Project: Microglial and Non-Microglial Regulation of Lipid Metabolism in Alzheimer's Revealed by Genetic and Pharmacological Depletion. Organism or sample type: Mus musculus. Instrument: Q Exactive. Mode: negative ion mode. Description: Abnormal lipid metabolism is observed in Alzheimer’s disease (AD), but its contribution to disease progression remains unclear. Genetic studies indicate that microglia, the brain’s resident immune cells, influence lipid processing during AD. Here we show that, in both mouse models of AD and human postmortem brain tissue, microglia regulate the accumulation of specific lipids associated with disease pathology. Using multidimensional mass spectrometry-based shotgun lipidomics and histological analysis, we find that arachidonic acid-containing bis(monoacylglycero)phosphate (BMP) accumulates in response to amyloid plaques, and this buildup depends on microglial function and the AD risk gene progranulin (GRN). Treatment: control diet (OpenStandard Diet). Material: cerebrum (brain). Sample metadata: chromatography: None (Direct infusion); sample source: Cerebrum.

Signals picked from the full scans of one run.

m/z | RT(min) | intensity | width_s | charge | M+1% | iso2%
943.425 | 2.70 | 5.1e4 | 6 | - | - | -
608.952 | 2.70 | 4.9e4 | 6 | - | - | -
651.405 | 2.70 | 4.5e4 | 3 | - | - | -
976.421 | 2.74 | 5.3e4 | 6 | - | - | -
791.937 | 2.74 | 3.0e4 | 5 | - | - | -
564.534 | 2.75 | 2.4e5 | 2 | - | - | -
812.541 | 2.75 | 2.3e5 | 4 | - | - | -
878.495 | 2.75 | 2.3e5 | 4 | - | - | -
763.508 | 2.75 | 2.2e5 | 2 | - | - | -
684.539 | 2.75 | 2.1e5 | 2 | - | - | -
709.941 | 2.75 | 2.1e5 | 3 | - | - | -
732.479 | 2.75 | 1.8e5 | 2 | - | - | -
908.922 | 2.75 | 1.8e5 | 4 | - | - | -
775.933 | 2.75 | 1.8e5 | 5 | 1 | 32 | -
751.545 | 2.75 | 1.7e5 | 2 | - | - | -
891.640 | 2.75 | 1.7e5 | 2 | - | - | -
820.510 | 2.75 | 1.7e5 | 4 | - | - | -
724.483 | 2.75 | 1.5e5 | 2 | - | - | -
764.522 | 2.75 | 1.5e5 | 3 | - | - | -
925.923 | 2.75 | 1.5e5 | 4 | 2 | 63 | -
564.342 | 2.75 | 1.4e5 | 2 | - | - | -
748.985 | 2.75 | 1.4e5 | 2 | 2 | 82 | -
817.577 | 2.75 | 1.4e5 | 2 | - | - | -
709.438 | 2.75 | 1.3e5 | 5 | 1 | 30 | 32
808.568 | 2.75 | 1.3e5 | 3 | - | - | -
587.318 | 2.75 | 1.3e5 | 4 | - | - | -
557.309 | 2.75 | 1.3e5 | 3 | - | - | -
761.993 | 2.75 | 1.3e5 | 4 | 1 | 35 | -
651.133 | 2.75 | 1.3e5 | 4 | 1 | 57 | -
749.530 | 2.75 | 1.2e5 | 3 | - | - | -
759.938 | 2.75 | 1.2e5 | 5 | - | - | -
742.536 | 2.75 | 1.1e5 | 2 | - | - | -
581.513 | 2.75 | 1.1e5 | 3 | - | - | -
979.130 | 2.75 | 1.1e5 | 2 | - | - | -
776.506 | 2.75 | 1.1e5 | 2 | - | - | -
737.993 | 2.75 | 1.1e5 | 2 | 2 | 141 | -
744.552 | 2.75 | 1.1e5 | 3 | - | - | -
735.476 | 2.75 | 1.1e5 | 4 | 2 | 120 | -
798.535 | 2.75 | 1.1e5 | 2 | - | - | -
758.931 | 2.75 | 1.1e5 | 2 | - | - | -
747.978 | 2.75 | 1.0e5 | 3 | - | - | -
739.507 | 2.75 | 9.6e4 | 3 | - | - | -
639.460 | 2.75 | 9.6e4 | 3 | - | - | -
794.545 | 2.75 | 9.3e4 | 5 | - | - | -
655.549 | 2.75 | 9.2e4 | 3 | - | - | -
995.124 | 2.75 | 9.1e4 | 3 | - | - | -
750.480 | 2.75 | 9.0e4 | 4 | - | - | -
569.308 | 2.75 | 8.4e4 | 3 | - | - | -
726.499 | 2.75 | 8.3e4 | 4 | - | - | -
786.391 | 2.75 | 8.0e4 | 5 | 1 | 50 | -
937.805 | 2.75 | 7.8e4 | 5 | 1 | 95 | -
984.822 | 2.75 | 7.8e4 | 4 | - | - | -
584.355 | 2.75 | 7.7e4 | 2 | - | - | -
856.508 | 2.75 | 7.6e4 | 3 | - | - | -
843.592 | 2.75 | 7.5e4 | 4 | - | - | -
807.547 | 2.75 | 7.4e4 | 3 | - | - | -
862.234 | 2.75 | 7.3e4 | 2 | - | - | -
821.854 | 2.75 | 7.3e4 | 4 | - | - | -
829.461 | 2.75 | 7.3e4 | 4 | - | - | -
876.932 | 2.75 | 7.0e4 | 3 | - | - | -
718.401 | 2.75 | 6.9e4 | 5 | - | - | -
585.311 | 2.75 | 6.6e4 | 3 | - | - | -
713.993 | 2.75 | 6.5e4 | 4 | - | - | -
560.453 | 2.75 | 6.4e4 | 4 | - | - | -
634.946 | 2.75 | 6.4e4 | 4 | - | - | -
859.427 | 2.75 | 6.2e4 | 4 | - | - | -
821.544 | 2.75 | 6.0e4 | 10 | - | - | -
739.380 | 2.75 | 5.9e4 | 3 | - | - | -
563.302 | 2.75 | 5.8e4 | 7 | - | - | -
806.530 | 2.75 | 5.7e4 | 8 | - | - | -
796.510 | 2.75 | 5.6e4 | 4 | - | - | -
568.437 | 2.75 | 5.5e4 | 5 | - | - | -
685.515 | 2.75 | 5.5e4 | 5 | - | - | -
730.545 | 2.75 | 5.4e4 | 5 | - | - | -
719.397 | 2.75 | 5.2e4 | 3 | - | - | -
876.620 | 2.75 | 5.1e4 | 5 | - | - | -
934.940 | 2.75 | 5.1e4 | 5 | - | - | -
617.329 | 2.75 | 5.1e4 | 5 | - | - | -
611.094 | 2.75 | 5.1e4 | 6 | - | - | -
874.928 | 2.75 | 5.1e4 | 4 | - | - | -
970.936 | 2.75 | 5.0e4 | 4 | - | - | -
667.942 | 2.75 | 5.0e4 | 3 | - | - | -
664.426 | 2.75 | 4.9e4 | 6 | - | - | -
644.473 | 2.75 | 4.9e4 | 4 | - | - | -
643.289 | 2.75 | 4.8e4 | 3 | - | - | -
929.133 | 2.75 | 4.8e4 | 5 | - | - | -
617.355 | 2.75 | 4.8e4 | 6 | - | - | -
710.970 | 2.75 | 4.8e4 | 7 | - | - | -
717.524 | 2.75 | 4.7e4 | 6 | - | - | -
662.339 | 2.75 | 4.7e4 | 6 | - | - | -
907.531 | 2.75 | 4.6e4 | 4 | - | - | -
586.322 | 2.75 | 4.6e4 | 4 | - | - | -
819.487 | 2.75 | 4.6e4 | 5 | - | - | -
927.933 | 2.75 | 4.5e4 | 4 | - | - | -
623.526 | 2.75 | 4.5e4 | 6 | - | - | -
623.296 | 2.75 | 4.5e4 | 4 | - | - | -
621.450 | 2.75 | 4.3e4 | 6 | - | - | -
594.289 | 2.75 | 4.1e4 | 7 | - | - | -
660.551 | 2.75 | 4.1e4 | 9 | - | - | -
871.532 | 2.75 | 4.0e4 | 4 | - | - | -
613.384 | 2.75 | 4.0e4 | 3 | - | - | -
973.123 | 2.75 | 3.9e4 | 4 | - | - | -
660.952 | 2.75 | 3.9e4 | 5 | - | - | -
620.919 | 2.76 | 5.8e4 | 3 | - | - | -
867.929 | 2.76 | 4.9e4 | 3 | - | - | -
836.941 | 2.76 | 3.9e4 | 4 | - | - | -
750.935 | 2.76 | 3.9e4 | 7 | - | - | -
585.487 | 2.76 | 3.1e4 | 4 | - | - | -
774.527 | 2.76 | 2.7e4 | 5 | - | - | -
563.119 | 2.76 | 2.1e4 | 8 | - | - | -
558.953 | 2.77 | 3.7e4 | 7 | - | - | -
634.335 | 2.77 | 3.8e4 | 8 | - | - | -
675.484 | 2.77 | 2.6e4 | 5 | - | - | -
650.941 | 2.77 | 2.4e4 | 4 | - | - | -
615.376 | 2.77 | 2.2e4 | 3 | - | - | -
957.786 | 2.78 | 4.2e4 | 6 | - | - | -
902.853 | 2.78 | 2.0e4 | 5 | - | - | -
578.273 | 2.79 | 1.1e5 | 4 | - | - | -
586.495 | 2.79 | 4.6e4 | 5 | - | - | -
992.417 | 2.84 | 1.7e4 | 3 | - | - | -
685.319 | 2.84 | 1.4e4 | 3 | - | - | -
734.416 | 2.84 | 1.2e4 | 3 | - | - | -
571.288 | 2.84 | 1.2e4 | 3 | - | - | -
828.458 | 2.84 | 1.3e5 | 3 | - | - | -
675.939 | 2.84 | 1.2e5 | 2 | - | - | -
842.930 | 2.84 | 1.0e5 | 3 | - | - | -
790.550 | 2.84 | 8.5e4 | 3 | - | - | -
732.479 | 2.84 | 7.3e4 | 2 | - | - | -
973.548 | 2.84 | 7.1e4 | 2 | 1 | 61 | -
859.471 | 2.84 | 5.4e4 | 2 | - | - | -
726.438 | 2.84 | 3.5e4 | 3 | - | - | -
557.334 | 2.84 | 3.4e4 | 4 | - | - | -
859.427 | 2.84 | 2.9e4 | 3 | - | - | -
587.344 | 2.84 | 2.7e4 | 3 | - | - | -
806.530 | 2.84 | 2.7e4 | 4 | - | - | -
802.406 | 2.84 | 2.6e4 | 3 | - | - | -
959.420 | 2.84 | 2.4e4 | 4 | - | - | -
589.460 | 2.84 | 2.2e4 | 2 | - | - | -
586.323 | 2.84 | 2.2e4 | 4 | - | - | -
785.551 | 2.84 | 2.2e4 | 2 | - | - | -
909.425 | 2.84 | 2.1e4 | 4 | - | - | -
990.922 | 2.84 | 2.1e4 | 4 | - | - | -
973.123 | 2.84 | 2.1e4 | 4 | - | - | -
783.434 | 2.84 | 2.1e4 | 3 | - | - | -
655.456 | 2.84 | 2.0e4 | 3 | - | - | -
588.322 | 2.84 | 2.0e4 | 3 | - | - | -
759.254 | 2.84 | 2.0e4 | 3 | - | - | -
938.808 | 2.84 | 1.8e4 | 3 | - | - | -
759.979 | 2.86 | 3.2e4 | 5 | - | - | -
727.375 | 2.89 | 2.1e5 | 3 | - | - | -
835.489 | 2.89 | 3.3e4 | 8 | - | - | -
850.522 | 2.89 | 2.5e4 | 5 | - | - | -
890.636 | 2.90 | 1.7e5 | 3 | - | - | -
652.137 | 2.91 | 3.1e4 | 3 | - | - | -
585.311 | 2.91 | 2.9e4 | 4 | - | - | -
563.119 | 2.91 | 2.5e4 | 4 | - | - | -
563.804 | 2.92 | 2.9e4 | 3 | - | - | -
791.938 | 2.92 | 2.8e4 | 4 | - | - | -
845.539 | 2.92 | 2.1e4 | 4 | - | - | -
820.852 | 2.95 | 2.6e5 | 5 | - | - | -
771.394 | 2.95 | 2.5e5 | 4 | 1 | 39 | -
632.329 | 2.95 | 2.4e5 | 5 | 1 | 32 | -
741.383 | 2.95 | 2.2e5 | 5 | 1 | 40 | -
749.478 | 2.95 | 2.2e5 | 5 | - | - | -
761.515 | 2.95 | 1.9e5 | 5 | - | - | -
834.578 | 2.95 | 1.5e5 | 2 | 1 | 62 | -
763.510 | 2.95 | 1.4e5 | 8 | - | - | -
564.535 | 2.95 | 1.4e5 | 5 | - | - | -
721.337 | 2.95 | 1.3e5 | 5 | 1 | 41 | -
567.435 | 2.95 | 1.2e5 | 8 | - | - | -
825.547 | 2.95 | 1.2e5 | 6 | - | - | -
703.403 | 2.95 | 1.2e5 | 5 | 1 | 54 | -
801.403 | 2.95 | 1.2e5 | 5 | 1 | 48 | -
725.937 | 2.95 | 1.1e5 | 5 | - | - | -
732.481 | 2.95 | 1.1e5 | 8 | - | - | -
699.495 | 2.95 | 9.6e4 | 8 | 1 | 54 | -
825.932 | 2.95 | 9.4e4 | 8 | - | - | -
944.542 | 2.95 | 8.0e4 | 5 | - | - | -
564.343 | 2.95 | 7.7e4 | 8 | - | - | -
703.300 | 2.95 | 7.0e4 | 8 | - | - | -
917.487 | 2.95 | 7.0e4 | 5 | - | - | -
724.498 | 2.95 | 6.6e4 | 5 | - | - | -
689.394 | 2.95 | 6.5e4 | 5 | - | - | -
790.937 | 2.95 | 6.2e4 | 5 | - | - | -
805.520 | 2.95 | 5.8e4 | 6 | - | - | -
553.279 | 2.95 | 5.7e4 | 8 | - | - | -
662.340 | 2.95 | 4.9e4 | 8 | - | - | -
575.316 | 2.95 | 4.8e4 | 2 | - | - | -
937.805 | 2.95 | 4.5e4 | 3 | - | - | -
718.402 | 2.95 | 4.4e4 | 16 | - | - | -
562.519 | 2.95 | 4.1e4 | 6 | - | - | -
890.929 | 2.95 | 4.1e4 | 9 | - | - | -
747.498 | 2.95 | 3.8e4 | 7 | - | - | -
911.561 | 2.95 | 3.4e4 | 7 | - | - | -
777.363 | 2.95 | 3.0e4 | 5 | - | - | -
601.361 | 2.95 | 2.6e4 | 7 | - | - | -
588.324 | 2.95 | 2.5e4 | 5 | - | - | -
832.548 | 2.96 | 1.5e5 | 6 | - | - | -
806.496 | 2.96 | 1.4e5 | 5 | - | - | -
709.370 | 2.96 | 1.3e5 | 9 | - | - | -
840.563 | 2.96 | 1.3e5 | 6 | - | - | -
775.934 | 2.96 | 1.2e5 | 5 | - | - | -
749.994 | 2.96 | 1.2e5 | 6 | 2 | 96 | -
764.523 | 2.96 | 1.1e5 | 5 | - | - | -
879.500 | 2.96 | 1.0e5 | 8 | - | - | -
724.485 | 2.96 | 9.8e4 | 10 | - | - | -
813.548 | 2.96 | 9.2e4 | 16 | - | - | -
659.549 | 2.96 | 8.9e4 | 6 | - | - | -
625.943 | 2.96 | 8.8e4 | 8 | - | - | -
975.920 | 2.96 | 8.4e4 | 8 | - | - | -
729.456 | 2.96 | 7.1e4 | 8 | - | - | -
789.477 | 2.96 | 7.0e4 | 8 | 1 | 38 | -
747.478 | 2.96 | 6.8e4 | 10 | - | - | -
997.826 | 2.96 | 6.2e4 | 6 | - | - | -
600.512 | 2.96 | 6.2e4 | 6 | - | - | -
856.568 | 2.96 | 5.9e4 | 16 | - | - | -
723.478 | 2.96 | 5.9e4 | 4 | - | - | -
768.529 | 2.96 | 5.8e4 | 6 | - | - | -
617.946 | 2.96 | 5.7e4 | 8 | - | - | -
876.586 | 2.96 | 5.7e4 | 12 | - | - | -
685.543 | 2.96 | 5.7e4 | 7 | - | - | -
700.416 | 2.96 | 4.9e4 | 6 | - | - | -
809.573 | 2.96 | 4.8e4 | 5 | - | - | -
580.962 | 2.96 | 4.6e4 | 7 | - | - | -
643.446 | 2.96 | 4.4e4 | 8 | - | - | -
624.953 | 2.96 | 4.4e4 | 8 | - | - | -
634.947 | 2.96 | 4.3e4 | 4 | - | - | -
862.557 | 2.96 | 4.1e4 | 9 | - | - | -
913.581 | 2.96 | 4.0e4 | 8 | - | - | -
993.927 | 2.96 | 4.0e4 | 6 | - | - | -
874.607 | 2.96 | 4.0e4 | 5 | - | - | -
586.495 | 2.96 | 3.9e4 | 10 | - | - | -
807.550 | 2.96 | 3.6e4 | 5 | - | - | -
861.594 | 2.96 | 3.5e4 | 7 | - | - | -
795.573 | 2.96 | 3.4e4 | 5 | - | - | -
589.461 | 2.96 | 3.3e4 | 6 | - | - | -
758.496 | 2.96 | 3.3e4 | 6 | - | - | -
661.545 | 2.96 | 3.3e4 | 5 | - | - | -
605.456 | 2.96 | 3.2e4 | 4 | - | - | -
655.310 | 2.96 | 3.1e4 | 6 | - | - | -
804.575 | 2.96 | 3.0e4 | 5 | - | - | -
565.282 | 2.96 | 2.9e4 | 5 | - | - | -
586.323 | 2.96 | 2.8e4 | 4 | - | - | -
878.602 | 2.97 | 2.3e5 | 5 | - | - | -
643.383 | 2.97 | 2.3e5 | 8 | 1 | 34 | -
726.543 | 2.97 | 2.2e5 | 5 | - | - | -
738.502 | 2.97 | 1.7e5 | 6 | - | - | -
780.519 | 2.97 | 1.6e5 | 5 | - | - | -
834.571 | 2.97 | 1.5e5 | 6 | - | - | -
598.360 | 2.97 | 1.5e5 | 5 | 1 | 36 | -
882.849 | 2.97 | 1.4e5 | 5 | - | - | -
859.522 | 2.97 | 1.3e5 | 5 | - | - | -
623.572 | 2.97 | 1.2e5 | 8 | - | - | -
905.828 | 2.97 | 1.1e5 | 7 | - | - | -
861.233 | 2.97 | 1.1e5 | 8 | - | - | -
736.484 | 2.97 | 1.0e5 | 6 | 2 | 91 | -
599.320 | 2.97 | 9.7e4 | 10 | - | - | -
744.553 | 2.97 | 9.4e4 | 16 | - | - | -
655.421 | 2.97 | 7.8e4 | 7 | - | - | -
798.645 | 2.97 | 7.1e4 | 8 | - | - | -
569.309 | 2.97 | 6.8e4 | 13 | - | - | -
607.472 | 2.97 | 6.0e4 | 6 | - | - | -
623.467 | 2.97 | 5.9e4 | 8 | - | - | -
815.563 | 2.97 | 5.8e4 | 8 | - | - | -
727.003 | 2.97 | 5.0e4 | 5 | - | - | -
824.662 | 2.97 | 4.6e4 | 7 | - | - | -
593.493 | 2.97 | 3.9e4 | 4 | - | - | -
563.303 | 2.97 | 3.8e4 | 7 | - | - | -
741.942 | 2.97 | 3.2e4 | 8 | - | - | -
620.920 | 2.97 | 3.1e4 | 3 | - | - | -
816.858 | 2.97 | 3.0e4 | 7 | - | - | -
637.446 | 2.97 | 3.0e4 | 4 | - | - | -
860.543 | 2.97 | 2.8e4 | 5 | - | - | -
824.544 | 2.99 | 2.5e5 | 5 | - | - | -
865.501 | 2.99 | 2.3e5 | 5 | 1 | 43 | -
904.617 | 2.99 | 2.2e5 | 5 | 1 | 55 | -
906.633 | 2.99 | 2.2e5 | 5 | 1 | 54 | -
948.840 | 2.99 | 2.0e5 | 5 | - | - | -
816.575 | 2.99 | 1.9e5 | 5 | - | - | -
592.948 | 2.99 | 1.8e5 | 8 | - | - | -
881.517 | 2.99 | 1.7e5 | 5 | - | - | -
806.546 | 2.99 | 9.7e4 | 6 | - | - | -
675.941 | 2.99 | 9.6e4 | 5 | - | - | -
650.403 | 2.99 | 8.9e4 | 8 | - | - | -
581.514 | 2.99 | 8.6e4 | 5 | 1 | 41 | -
878.496 | 3.00 | 2.2e5 | 5 | - | - | -
681.441 | 3.00 | 1.8e5 | 2 | - | - | -
909.548 | 3.00 | 1.7e5 | 8 | 1 | 50 | -
759.465 | 3.00 | 1.5e5 | 5 | - | - | -
972.833 | 3.00 | 1.4e5 | 9 | - | - | -
794.546 | 3.00 | 1.3e5 | 6 | - | - | -
578.273 | 3.00 | 1.1e5 | 5 | - | - | -
784.548 | 3.00 | 1.0e5 | 8 | - | - | -
721.501 | 3.00 | 9.3e4 | 4 | - | - | -
748.986 | 3.00 | 9.2e4 | 7 | - | - | -
979.131 | 3.00 | 9.1e4 | 8 | - | - | -
760.986 | 3.00 | 8.9e4 | 7 | 2 | 147 | -
853.845 | 3.00 | 8.8e4 | 8 | - | - | -
710.373 | 3.00 | 7.3e4 | 7 | - | - | -
821.515 | 3.00 | 7.1e4 | 5 | - | - | -
568.438 | 3.00 | 6.8e4 | 12 | - | - | -
758.532 | 3.00 | 6.1e4 | 7 | - | - | -
584.950 | 3.00 | 6.1e4 | 9 | - | - | -
567.534 | 3.00 | 5.8e4 | 3 | - | - | -
850.521 | 3.00 | 5.6e4 | 3 | - | - | -
843.432 | 3.00 | 5.4e4 | 6 | - | - | -
784.486 | 3.00 | 5.1e4 | 5 | - | - | -
621.451 | 3.00 | 4.7e4 | 12 | - | - | -
572.430 | 3.00 | 4.4e4 | 6 | - | - | -
734.970 | 3.00 | 4.3e4 | 7 | - | - | -
583.471 | 3.00 | 3.8e4 | 4 | - | - | -
956.922 | 3.00 | 3.4e4 | 4 | - | - | -
740.009 | 3.00 | 3.4e4 | 4 | - | - | -
643.554 | 3.00 | 3.1e4 | 8 | - | - | -
784.986 | 3.03 | 4.2e4 | 10 | - | - | -
605.455 | 3.04 | 2.5e4 | 9 | - | - | -
643.381 | 3.04 | 2.5e5 | 4 | - | - | -
749.477 | 3.04 | 2.5e5 | 3 | - | - | -
918.832 | 3.04 | 2.4e5 | 4 | 1 | 18 | -
892.928 | 3.04 | 2.1e5 | 4 | - | - | -
703.402 | 3.04 | 1.9e5 | 3 | 1 | 39 | -
926.931 | 3.04 | 1.8e5 | 4 | - | - | -
742.937 | 3.04 | 1.7e5 | 3 | - | - | -
598.359 | 3.04 | 1.6e5 | 3 | - | - | -
721.335 | 3.04 | 1.5e5 | 3 | - | - | -
973.549 | 3.04 | 1.4e5 | 3 | - | - | -
997.825 | 3.04 | 1.4e5 | 4 | - | - | -
801.403 | 3.04 | 1.4e5 | 3 | - | - | -
732.479 | 3.04 | 1.4e5 | 3 | 1 | 54 | -
659.945 | 3.04 | 1.4e5 | 4 | 2 | 46 | -
581.513 | 3.04 | 1.3e5 | 4 | - | - | -
742.385 | 3.04 | 1.3e5 | 6 | - | - | -
842.930 | 3.04 | 1.2e5 | 3 | - | - | -
826.938 | 3.04 | 1.2e5 | 4 | - | - | -
725.936 | 3.04 | 1.2e5 | 4 | - | - | -
703.193 | 3.04 | 1.1e5 | 12 | - | - | -
689.394 | 3.04 | 9.9e4 | 4 | - | - | -
789.476 | 3.04 | 9.6e4 | 4 | - | - | -
784.547 | 3.04 | 9.4e4 | 4 | - | - | -
557.309 | 3.04 | 9.3e4 | 3 | - | - | -
983.811 | 3.04 | 9.1e4 | 16 | 1 | 75 | -
991.914 | 3.04 | 9.1e4 | 4 | - | - | -
573.328 | 3.04 | 7.6e4 | 3 | - | - | -
655.550 | 3.04 | 7.5e4 | 7 | - | - | -
860.940 | 3.04 | 7.4e4 | 12 | - | - | -
614.462 | 3.04 | 7.1e4 | 3 | - | - | -
829.462 | 3.04 | 7.0e4 | 4 | - | - | -
914.532 | 3.04 | 6.6e4 | 12 | - | - | -
856.509 | 3.04 | 6.4e4 | 9 | - | - | -
960.933 | 3.04 | 6.2e4 | 16 | - | - | -
655.309 | 3.04 | 6.0e4 | 4 | - | - | -
809.612 | 3.04 | 6.0e4 | 16 | - | - | -
700.415 | 3.04 | 5.7e4 | 4 | - | - | -
593.407 | 3.04 | 5.5e4 | 7 | - | - | -
934.941 | 3.04 | 5.3e4 | 6 | - | - | -
593.492 | 3.04 | 5.2e4 | 7 | - | - | -
584.416 | 3.04 | 5.1e4 | 4 | - | - | -
578.307 | 3.04 | 5.1e4 | 7 | - | - | -
617.355 | 3.04 | 5.1e4 | 7 | - | - | -
680.955 | 3.04 | 5.0e4 | 4 | - | - | -
594.289 | 3.04 | 4.7e4 | 4 | - | - | -
819.487 | 3.04 | 4.6e4 | 4 | - | - | -
647.464 | 3.04 | 4.5e4 | 10 | - | - | -
747.496 | 3.04 | 4.4e4 | 4 | - | - | -
777.361 | 3.04 | 4.1e4 | 4 | - | - | -
836.941 | 3.04 | 3.9e4 | 4 | - | - | -
571.289 | 3.04 | 3.9e4 | 4 | - | - | -
651.405 | 3.04 | 3.8e4 | 3 | - | - | -
691.944 | 3.04 | 3.7e4 | 4 | - | - | -
685.318 | 3.04 | 3.6e4 | 4 | - | - | -
824.936 | 3.04 | 3.4e4 | 2 | - | - | -
796.510 | 3.04 | 3.3e4 | 4 | - | - | -
590.950 | 3.04 | 3.2e4 | 5 | - | - | -
976.421 | 3.05 | 5.3e4 | 6 | - | - | -
560.453 | 3.05 | 4.4e4 | 4 | - | - | -
860.541 | 3.05 | 4.0e4 | 8 | - | - | -
559.951 | 3.06 | 1.7e5 | 3 | - | - | -
592.947 | 3.06 | 1.6e5 | 4 | - | - | -
958.919 | 3.06 | 1.3e5 | 4 | - | - | -
925.923 | 3.06 | 1.1e5 | 3 | - | - | -
782.432 | 3.06 | 1.0e5 | 4 | 1 | 55 | -
576.952 | 3.06 | 8.9e4 | 8 | - | - | -
733.413 | 3.06 | 8.7e4 | 4 | 1 | 58 | -
942.924 | 3.06 | 7.5e4 | 7 | - | - | -
941.918 | 3.06 | 7.4e4 | 4 | - | - | -
995.124 | 3.06 | 7.3e4 | 7 | - | - | -
759.938 | 3.06 | 7.1e4 | 4 | 2 | 52 | -
979.130 | 3.06 | 7.1e4 | 3 | - | - | -
936.936 | 3.06 | 6.4e4 | 12 | - | - | -
565.518 | 3.06 | 6.2e4 | 4 | - | - | -
685.515 | 3.06 | 6.0e4 | 4 | - | - | -
683.499 | 3.06 | 5.8e4 | 4 | - | - | -
596.470 | 3.06 | 5.5e4 | 9 | - | - | -
870.944 | 3.06 | 5.0e4 | 4 | - | - | -
891.922 | 3.06 | 4.9e4 | 4 | - | - | -
708.934 | 3.06 | 4.8e4 | 4 | - | - | -
686.855 | 3.06 | 4.6e4 | 4 | - | - | -
584.950 | 3.06 | 4.4e4 | 3 | - | - | -
563.302 | 3.06 | 4.3e4 | 4 | - | - | -
587.344 | 3.06 | 4.1e4 | 4 | - | - | -
